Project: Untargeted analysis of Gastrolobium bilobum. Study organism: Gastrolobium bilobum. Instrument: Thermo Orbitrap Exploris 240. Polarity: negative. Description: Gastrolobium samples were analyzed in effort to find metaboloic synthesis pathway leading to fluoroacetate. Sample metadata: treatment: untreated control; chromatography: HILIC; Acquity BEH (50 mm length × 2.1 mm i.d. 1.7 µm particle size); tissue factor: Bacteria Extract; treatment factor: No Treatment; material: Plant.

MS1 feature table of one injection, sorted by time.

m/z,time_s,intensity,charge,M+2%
245.887,219,3.0e4,-,-
247.899,219,2.8e4,-,-
412.852,219,1.8e4,-,-
223.900,220,3.1e4,-,-
137.892,220,2.9e4,-,-
182.984,220,2.3e4,-,-
231.885,220,2.6e4,-,-
335.865,220,2.4e4,-,-
174.956,220,2.2e4,-,-
196.922,220,3.7e4,-,-
193.932,220,3.2e4,-,-
234.791,220,3.1e4,-,-
359.845,221,3.6e4,-,-
252.903,221,2.2e4,-,-
364.876,221,2.6e4,-,-
250.887,221,2.5e4,-,-
265.851,221,3.0e4,-,-
174.926,221,2.9e4,-,-
208.825,221,2.9e4,-,-
158.975,221,2.8e4,-,-
256.822,221,2.5e4,-,-
213.911,221,2.4e4,-,-
136.895,221,2.9e4,-,-
280.898,222,3.0e4,-,-
242.176,222,2.9e4,-,-
156.866,222,2.7e4,-,-
103.937,222,2.2e4,-,-
159.919,222,2.0e4,-,-
221.843,222,3.3e4,-,-
262.976,222,2.9e4,-,-
282.841,222,2.8e4,-,-
235.828,222,1.9e4,-,-
247.960,223,2.2e4,-,-
157.931,223,2.9e4,-,-
157.901,223,2.6e4,-,-
296.892,223,2.4e4,-,-
186.934,223,2.3e4,-,-
401.886,223,3.5e4,-,-
217.854,223,3.5e4,-,-
326.834,223,2.8e4,-,-
198.864,223,2.8e4,-,-
305.216,223,2.3e4,-,-
232.793,223,2.5e4,-,-
227.907,224,2.8e4,-,-
231.885,224,2.4e4,-,-
190.859,224,2.3e4,-,-
138.890,224,2.0e4,-,-
333.899,224,1.9e4,-,-
205.840,224,1.9e4,-,-
246.927,224,2.9e4,-,-
158.976,224,2.9e4,-,-
157.872,224,2.0e4,-,-
265.148,225,2.7e4,-,-
144.920,225,5.3e4,-,-
184.896,225,3.1e4,-,-
509.797,225,2.6e4,-,-
182.985,225,1.6e4,-,-
221.842,225,2.9e4,-,-
68.996,226,6.7e4,-,-
537.792,226,3.7e4,-,-
227.054,226,3.4e4,-,-
130.937,226,2.0e4,-,-
204.925,226,1.9e4,-,-
